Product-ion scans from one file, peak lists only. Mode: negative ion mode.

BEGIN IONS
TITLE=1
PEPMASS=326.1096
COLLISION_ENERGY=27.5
61.9884 100
END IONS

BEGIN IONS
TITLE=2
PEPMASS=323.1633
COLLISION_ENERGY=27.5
111.0818 100
181.1236 95
59.0140 50
149.1120 25
END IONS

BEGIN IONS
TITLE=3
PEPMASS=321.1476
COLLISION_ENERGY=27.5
164.8246 100
87.3870 97
79.2230 94
79.4461 92
53.8904 88
57.1231 77
57.7934 74
END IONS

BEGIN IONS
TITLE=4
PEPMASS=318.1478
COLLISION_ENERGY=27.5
236.1739 100
59.0140 36
100.9318 23
75.9967 22
235.1686 22
79.0529 20
61.9884 20
END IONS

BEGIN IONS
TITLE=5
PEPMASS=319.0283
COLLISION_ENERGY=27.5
68.9957 100
112.9857 90
END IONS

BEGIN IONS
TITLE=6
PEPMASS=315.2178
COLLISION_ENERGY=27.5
59.0139 100
END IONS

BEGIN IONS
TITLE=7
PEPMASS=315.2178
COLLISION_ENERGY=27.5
59.0139 100
END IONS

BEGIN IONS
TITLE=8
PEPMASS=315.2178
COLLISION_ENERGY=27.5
59.0139 100
END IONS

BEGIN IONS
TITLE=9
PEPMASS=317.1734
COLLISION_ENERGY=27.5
235.1704 100
317.1736 52
59.0138 20
END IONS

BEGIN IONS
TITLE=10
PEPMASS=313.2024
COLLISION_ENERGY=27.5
59.0138 100
END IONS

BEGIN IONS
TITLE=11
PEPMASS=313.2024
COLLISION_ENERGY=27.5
59.0138 100
END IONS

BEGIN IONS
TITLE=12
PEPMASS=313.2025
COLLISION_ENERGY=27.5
59.0139 100
END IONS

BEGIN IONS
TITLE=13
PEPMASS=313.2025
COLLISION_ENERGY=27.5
59.0139 100
END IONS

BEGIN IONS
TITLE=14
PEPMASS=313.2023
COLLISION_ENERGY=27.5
59.0139 100
END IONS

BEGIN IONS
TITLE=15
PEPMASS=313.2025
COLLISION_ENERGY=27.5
59.0139 100
END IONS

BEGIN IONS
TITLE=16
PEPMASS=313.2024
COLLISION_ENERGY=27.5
59.0138 100
END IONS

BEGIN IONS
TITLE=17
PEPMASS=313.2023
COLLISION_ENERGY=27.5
59.0139 100
END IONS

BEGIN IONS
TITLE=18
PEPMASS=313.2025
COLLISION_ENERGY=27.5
59.0139 100
END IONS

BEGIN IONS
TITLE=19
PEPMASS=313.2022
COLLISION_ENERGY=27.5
59.0138 100
END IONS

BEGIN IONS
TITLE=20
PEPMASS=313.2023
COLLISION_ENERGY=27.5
59.0138 100
END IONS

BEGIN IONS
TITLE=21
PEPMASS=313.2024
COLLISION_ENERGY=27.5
59.0138 100
END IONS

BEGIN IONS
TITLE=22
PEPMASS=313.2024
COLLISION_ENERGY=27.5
59.0139 100
END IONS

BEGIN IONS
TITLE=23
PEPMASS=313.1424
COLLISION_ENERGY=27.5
231.1391 100
59.0138 69
313.1404 13
183.1180 8
185.1336 5
END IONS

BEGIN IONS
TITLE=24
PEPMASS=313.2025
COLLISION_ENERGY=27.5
59.0138 100
END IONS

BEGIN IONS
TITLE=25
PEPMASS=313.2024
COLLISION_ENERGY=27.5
59.0139 100
END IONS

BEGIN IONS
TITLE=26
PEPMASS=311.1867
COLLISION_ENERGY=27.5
59.0139 100
END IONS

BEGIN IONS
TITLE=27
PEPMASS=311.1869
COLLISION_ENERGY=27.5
59.0139 100
END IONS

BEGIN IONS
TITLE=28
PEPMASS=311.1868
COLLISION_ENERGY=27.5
59.0139 100
END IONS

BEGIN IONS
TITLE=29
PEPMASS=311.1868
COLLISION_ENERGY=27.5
59.0139 100
END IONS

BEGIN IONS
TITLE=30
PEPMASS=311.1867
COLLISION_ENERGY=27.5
59.0139 100
END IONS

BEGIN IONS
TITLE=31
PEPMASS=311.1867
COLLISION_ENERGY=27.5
59.0139 100
END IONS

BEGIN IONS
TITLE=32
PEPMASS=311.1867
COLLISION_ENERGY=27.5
59.0139 100
END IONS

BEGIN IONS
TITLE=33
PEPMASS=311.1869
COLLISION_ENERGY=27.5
59.0139 100
END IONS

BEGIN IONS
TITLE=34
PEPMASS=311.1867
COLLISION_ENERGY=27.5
59.0139 100
END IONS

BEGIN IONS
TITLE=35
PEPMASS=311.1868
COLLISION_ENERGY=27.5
59.0138 100
END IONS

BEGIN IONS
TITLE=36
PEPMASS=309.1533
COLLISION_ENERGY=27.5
180.0429 100
148.0531 50
179.0172 7
59.0139 4
309.1509 4
END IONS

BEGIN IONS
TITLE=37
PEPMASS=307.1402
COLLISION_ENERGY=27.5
59.0139 100
END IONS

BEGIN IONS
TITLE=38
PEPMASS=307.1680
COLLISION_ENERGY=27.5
59.0138 100
271.1545 83
83.0924 60
52.0392 50
END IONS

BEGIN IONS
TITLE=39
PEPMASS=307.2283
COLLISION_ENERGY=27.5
307.2285 100
END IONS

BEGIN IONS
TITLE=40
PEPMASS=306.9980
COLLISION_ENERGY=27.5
96.9600 100
END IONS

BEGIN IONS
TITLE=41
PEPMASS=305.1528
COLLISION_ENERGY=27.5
267.1586 100
71.0502 77
302.4191 62
129.1011 56
73.4263 54
53.4028 54
101.2048 52
51.5822 46
END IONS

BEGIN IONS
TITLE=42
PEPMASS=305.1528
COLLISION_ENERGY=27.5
59.0140 100
247.8370 49
186.7912 49
65.9647 42
END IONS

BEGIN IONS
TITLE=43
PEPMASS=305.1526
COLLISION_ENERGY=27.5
59.0139 100
141.0170 43
235.1705 43
193.1597 30
92.1083 19
122.0376 12
213.8386 10
69.0288 8
END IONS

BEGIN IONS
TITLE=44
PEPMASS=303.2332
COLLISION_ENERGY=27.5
303.2333 100
END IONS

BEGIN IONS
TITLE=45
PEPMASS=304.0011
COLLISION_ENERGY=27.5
61.9884 100
59.0139 69
161.0120 21
160.0163 20
161.9897 16
304.0001 9
60.0173 9
159.0152 9
203.0231 6
202.0282 5
119.0019 5
162.0154 5
203.9997 4
END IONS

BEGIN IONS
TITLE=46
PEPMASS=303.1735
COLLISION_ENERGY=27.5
59.0140 100
267.1588 36
287.9395 24
65.0431 20
END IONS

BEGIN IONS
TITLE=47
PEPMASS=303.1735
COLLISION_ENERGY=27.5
59.0140 100
267.1588 36
287.9395 24
65.0431 20
END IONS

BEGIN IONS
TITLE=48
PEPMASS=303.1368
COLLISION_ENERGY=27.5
174.3330 100
71.8255 98
251.3412 98
63.4157 89
91.0787 87
56.1383 73
END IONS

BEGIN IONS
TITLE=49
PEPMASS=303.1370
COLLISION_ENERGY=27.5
59.0138 100
189.1650 19
102.9945 17
123.0460 16
122.0380 15
200.2262 14
75.0861 14
52.0169 13
65.9734 13
END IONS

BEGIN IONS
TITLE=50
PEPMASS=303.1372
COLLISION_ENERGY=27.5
59.0139 100
92.1015 39
233.8842 18
141.8303 17
END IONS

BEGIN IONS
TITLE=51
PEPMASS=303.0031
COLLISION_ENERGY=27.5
96.9601 100
END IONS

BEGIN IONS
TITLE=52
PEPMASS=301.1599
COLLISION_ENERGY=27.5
301.1602 100
59.0139 3
286.1347 2
151.0037 1
121.0296 1
61.9886 1
143.0383 1
223.9002 1
235.2271 1
297.3625 1
END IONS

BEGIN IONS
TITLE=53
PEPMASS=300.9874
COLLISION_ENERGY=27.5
96.9602 100
END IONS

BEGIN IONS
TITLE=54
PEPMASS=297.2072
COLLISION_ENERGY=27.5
59.0138 100
END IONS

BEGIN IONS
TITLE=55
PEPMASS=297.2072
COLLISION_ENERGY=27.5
59.0139 100
END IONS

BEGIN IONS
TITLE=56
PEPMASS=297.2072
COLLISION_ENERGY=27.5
59.0138 100
END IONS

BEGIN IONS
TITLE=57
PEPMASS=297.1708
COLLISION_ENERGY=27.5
59.0139 100
END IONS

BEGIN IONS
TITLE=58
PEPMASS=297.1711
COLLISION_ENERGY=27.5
59.0138 100
END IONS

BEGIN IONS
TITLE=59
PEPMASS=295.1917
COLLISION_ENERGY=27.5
59.0139 100
END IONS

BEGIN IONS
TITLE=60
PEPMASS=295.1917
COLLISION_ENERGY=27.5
59.0138 100
END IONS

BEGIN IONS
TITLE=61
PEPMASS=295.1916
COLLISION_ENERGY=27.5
59.0139 100
END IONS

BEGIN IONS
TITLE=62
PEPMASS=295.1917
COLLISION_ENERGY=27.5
59.0139 100
END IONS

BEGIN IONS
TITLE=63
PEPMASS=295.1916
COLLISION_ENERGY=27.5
59.0139 100
END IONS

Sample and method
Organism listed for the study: Illicium henryi
Mass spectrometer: Q Exactive
Dataset: Reference metabolome of Illicium henryi, several tissues, redundant spectra removed
